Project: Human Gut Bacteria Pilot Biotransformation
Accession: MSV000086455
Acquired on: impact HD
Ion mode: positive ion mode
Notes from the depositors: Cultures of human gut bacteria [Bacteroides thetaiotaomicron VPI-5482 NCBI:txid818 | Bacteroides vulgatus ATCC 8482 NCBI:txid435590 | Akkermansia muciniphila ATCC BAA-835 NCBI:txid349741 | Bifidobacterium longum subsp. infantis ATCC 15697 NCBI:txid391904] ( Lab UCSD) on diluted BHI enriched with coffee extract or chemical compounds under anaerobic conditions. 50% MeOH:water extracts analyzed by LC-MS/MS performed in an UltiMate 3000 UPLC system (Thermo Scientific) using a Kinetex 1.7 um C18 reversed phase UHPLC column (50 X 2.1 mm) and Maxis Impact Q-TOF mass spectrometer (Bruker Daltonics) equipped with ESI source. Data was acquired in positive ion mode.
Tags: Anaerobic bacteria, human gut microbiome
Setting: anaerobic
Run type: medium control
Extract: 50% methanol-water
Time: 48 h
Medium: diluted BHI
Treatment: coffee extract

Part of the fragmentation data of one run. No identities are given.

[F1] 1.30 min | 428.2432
244.107 100
147.040 45
130.011 13
157.101 12
70.011 11
245.110 10
86.048 9
227.080 9
155.045 6
127.047 5

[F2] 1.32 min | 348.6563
110.028 100
253.072 54
340.113 48
136.038 36
147.041 29
244.107 27
210.946 25
207.064 24
227.079 23
143.080 21

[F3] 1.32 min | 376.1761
136.039 100
233.106 74
70.012 48
312.177 28
116.030 24
149.025 16
239.116 14
86.010 14
129.065 13
171.042 13

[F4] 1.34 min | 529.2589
373.160 100
155.047 79
187.077 74
284.107 49
244.107 41
127.047 35
187.041 32
159.042 28
70.010 21
374.165 19

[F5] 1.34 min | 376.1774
136.038 100
233.105 90
70.012 30
116.029 25
234.109 23
279.115 21
261.102 19
155.049 17
127.048 17
149.024 14

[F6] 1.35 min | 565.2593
331.147 100
185.063 38
234.086 25
157.063 25
136.038 21
332.151 17
207.086 16
235.085 8
242.094 7
70.012 7

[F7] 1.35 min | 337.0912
215.960 100
197.946 78
101.905 47
179.934 42
292.972 26
129.063 26
120.041 21
70.012 20
137.934 20
83.996 19

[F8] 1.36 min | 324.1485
272.116 100
70.012 22
200.123 15
273.118 14
178.060 11
255.087 9
213.061 9
292.146 8
210.063 7
112.044 7

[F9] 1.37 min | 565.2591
331.147 100
185.062 41
234.086 32
157.063 31
136.038 20
332.151 20
207.086 19
313.136 12
235.087 11
242.091 10

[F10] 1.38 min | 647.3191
583.319 100
647.319 94
584.320 33
566.292 15
244.119 14
337.093 12
272.116 10
229.131 10
556.296 9
470.230 8

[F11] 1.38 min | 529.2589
373.161 100
155.048 58
284.105 35
187.042 22
201.060 20
374.165 20
127.047 17
527.290 17
187.078 16
244.109 13

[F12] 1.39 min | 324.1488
272.116 100
70.011 15
273.119 14
200.123 14
292.148 9
210.062 9
213.060 8
178.060 8
229.131 8
255.087 7

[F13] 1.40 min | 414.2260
244.107 100
147.041 58
143.081 21
130.011 17
227.079 15
70.012 13
245.109 13
86.048 9
292.970 3
171.082 3

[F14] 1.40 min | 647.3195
583.318 100
647.318 96
584.322 27
566.292 14
337.091 13
244.118 13
272.115 12
229.130 11
585.323 8
255.086 6

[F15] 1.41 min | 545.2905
215.113 100
230.090 74
316.171 27
119.040 24
331.147 21
375.141 19
171.047 13
202.091 12
216.119 12
195.050 9

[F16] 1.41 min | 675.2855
332.131 100
245.055 21
235.069 17
333.134 16
185.063 15
157.064 9
217.057 5
70.012 4
431.207 4
227.041 4

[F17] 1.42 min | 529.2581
373.162 100
155.047 49
284.105 42
374.164 21
527.285 19
187.043 19
70.011 18
201.060 17
127.047 16
187.078 15

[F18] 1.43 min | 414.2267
244.107 100
147.040 59
143.082 20
130.011 19
227.079 14
70.012 14
245.111 11
86.047 8
148.045 5
171.081 2

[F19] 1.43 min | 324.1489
272.116 100
70.012 14
273.119 13
200.122 13
213.062 12
229.132 9
210.064 7
255.087 7
183.120 7
178.060 6

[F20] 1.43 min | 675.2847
332.132 100
245.055 22
235.070 18
185.063 16
333.134 15
157.062 9
314.119 6
217.058 5
344.133 4
70.011 4

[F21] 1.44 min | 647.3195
583.320 100
647.318 84
584.323 28
566.291 14
244.118 13
337.091 12
272.119 9
470.226 8
229.132 8
255.088 7

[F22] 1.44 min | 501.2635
171.045 100
373.199 53
256.146 31
284.142 30
143.046 29
86.048 17
299.120 16
374.201 15
171.080 13
203.110 12

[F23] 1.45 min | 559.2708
171.045 100
373.197 60
284.143 38
256.145 28
171.081 15
374.201 15
86.011 14
86.047 14
143.044 11
187.042 11

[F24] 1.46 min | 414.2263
244.107 100
147.040 67
143.082 24
130.011 21
70.012 16
227.079 13
245.110 13
86.047 10
148.044 4
163.006 3

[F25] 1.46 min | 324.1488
272.116 100
70.011 12
200.123 12
273.120 12
213.060 9
269.145 8
178.060 8
210.064 7
229.130 7
112.044 7

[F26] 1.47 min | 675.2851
332.132 100
245.055 24
235.069 23
185.063 18
333.134 16
157.062 9
227.042 7
217.055 7
314.121 5
70.012 4

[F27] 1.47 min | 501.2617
171.045 100
373.197 59
284.142 42
256.145 40
143.045 23
203.113 19
86.048 17
143.083 14
163.005 14
70.012 9

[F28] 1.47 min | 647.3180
647.319 100
583.318 99
584.322 27
337.092 21
566.291 17
244.116 13
556.293 11
272.119 11
163.006 11
255.088 10

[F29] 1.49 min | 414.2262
244.108 100
147.041 75
143.081 29
130.011 22
70.011 18
227.080 13
245.111 12
86.047 12
163.006 6
292.969 3

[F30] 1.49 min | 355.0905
163.006 100
135.006 13
144.992 11
164.011 10
116.992 3

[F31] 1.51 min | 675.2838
332.132 100
235.068 25
245.054 18
333.136 17
185.062 16
163.005 10
244.106 9
157.064 8
337.089 8
227.042 7

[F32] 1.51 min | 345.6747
229.094 100
201.096 63
183.084 45
86.047 45
262.120 35
173.096 34
129.061 26
84.031 25
110.026 24
147.078 23

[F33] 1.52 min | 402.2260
133.022 100
129.063 59
171.081 49
86.048 43
72.028 28
143.081 19
232.107 17
157.063 12
215.078 9
70.011 8

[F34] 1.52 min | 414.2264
244.107 100
147.040 59
143.082 28
130.012 16
245.110 14
70.011 13
227.078 10
292.967 8
86.047 6
127.047 5

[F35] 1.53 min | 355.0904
163.006 100
135.006 14
144.992 12
164.010 8
165.021 5
155.048 4
129.063 3
84.032 2

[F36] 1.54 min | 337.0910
215.960 100
197.946 96
147.008 48
110.028 43
179.933 41
101.905 36
120.040 31
155.057 23
137.934 22
129.063 20

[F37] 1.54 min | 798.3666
454.225 100
798.365 97
511.246 36
455.228 31
612.258 30
442.186 19
512.252 15
268.111 15
357.161 14
456.227 10

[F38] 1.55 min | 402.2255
133.022 100
129.064 74
171.082 60
86.048 52
72.028 31
143.082 29
157.063 18
232.108 14
84.032 12
159.042 12

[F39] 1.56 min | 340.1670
110.028 100
266.106 82
323.132 75
305.119 46
244.107 40
120.039 38
155.058 35
147.009 30
147.041 30
288.090 29

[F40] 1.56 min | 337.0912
197.947 100
215.959 94
110.028 88
101.905 65
179.933 55
266.105 52
155.057 42
70.012 39
98.929 34
120.039 34

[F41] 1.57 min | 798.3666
454.222 100
798.371 84
357.165 36
511.246 35
442.186 21
612.264 17
455.220 17
424.176 14
155.047 14
345.125 13

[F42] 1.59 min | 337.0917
215.960 100
110.029 95
197.946 95
155.058 56
266.104 48
101.905 45
179.933 39
323.135 37
70.012 33
120.039 32

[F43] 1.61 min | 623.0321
623.032 100
540.002 85
477.984 33
558.015 30
475.989 17
455.981 16
393.961 15
415.964 12
413.967 12
331.939 10

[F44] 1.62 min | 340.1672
110.028 100
266.105 83
323.133 68
155.058 66
120.040 46
147.040 40
305.119 36
244.107 31
288.095 30
70.011 30

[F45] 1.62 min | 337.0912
215.959 100
197.946 79
110.029 79
120.040 54
155.058 44
179.934 44
101.904 39
266.106 36
119.919 30
323.131 30

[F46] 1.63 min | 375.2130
129.063 100
86.048 56
171.081 55
292.971 37
157.065 34
149.023 20
136.041 16
120.042 16
110.028 16
143.084 15

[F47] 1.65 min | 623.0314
623.032 100
540.002 82
477.985 35
558.015 31
475.987 21
393.959 16
415.964 14
455.981 13
541.005 10
413.968 10

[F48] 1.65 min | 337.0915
215.959 100
197.947 91
120.040 70
110.028 42
179.935 37
101.905 30
155.057 28
305.118 23
292.966 20
70.012 20

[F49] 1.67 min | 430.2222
260.104 100
86.011 54
171.044 42
143.081 37
143.045 36
302.154 22
129.063 20
110.027 17
147.041 15
172.048 10

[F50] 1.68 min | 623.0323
623.032 100
540.004 74
477.983 32
558.015 31
475.988 18
393.960 16
455.982 15
413.968 11
415.964 10
541.006 9

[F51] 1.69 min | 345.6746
134.006 100
129.063 94
87.991 58
173.098 57
86.047 54
84.031 49
197.138 46
173.060 46
214.166 45
199.153 41

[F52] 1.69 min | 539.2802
155.047 100
127.047 100
215.114 61
539.281 51
385.199 43
482.254 30
325.136 17
268.110 16
272.141 14
70.012 14

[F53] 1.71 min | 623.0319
623.032 100
540.002 76
477.983 32
558.014 26
475.987 19
455.982 16
393.962 16
413.968 13
415.965 11
331.939 8

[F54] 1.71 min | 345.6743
129.063 100
86.047 93
84.031 62
134.006 51
199.152 49
173.098 37
197.138 29
87.990 29
214.166 28
185.099 24

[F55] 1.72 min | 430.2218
171.045 100
260.104 96
86.011 74
143.045 67
302.154 60
143.082 30
147.040 28
129.064 22
261.107 21
163.006 21

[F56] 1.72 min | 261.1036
98.930 100
116.944 36
134.959 32
107.005 29
200.990 23
152.972 19
185.965 14
136.037 14
197.100 10
154.038 10

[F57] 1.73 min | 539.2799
127.047 100
155.047 90
385.198 47
539.283 45
215.114 42
482.256 30
325.135 19
268.108 14
171.045 11
250.097 11

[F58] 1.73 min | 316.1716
149.024 100
194.972 55
104.990 35
98.930 31
116.944 30
176.958 26
120.039 23
212.984 18
150.028 18
134.958 15

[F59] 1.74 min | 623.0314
623.031 100
540.003 88
477.982 34
558.014 31
475.989 19
393.959 18
455.979 17
415.963 11
541.003 9
413.967 9

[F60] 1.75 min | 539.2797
127.047 100
155.047 90
215.114 56
539.281 48
385.197 32
482.257 23
70.011 13
268.112 13
272.143 11
156.050 11
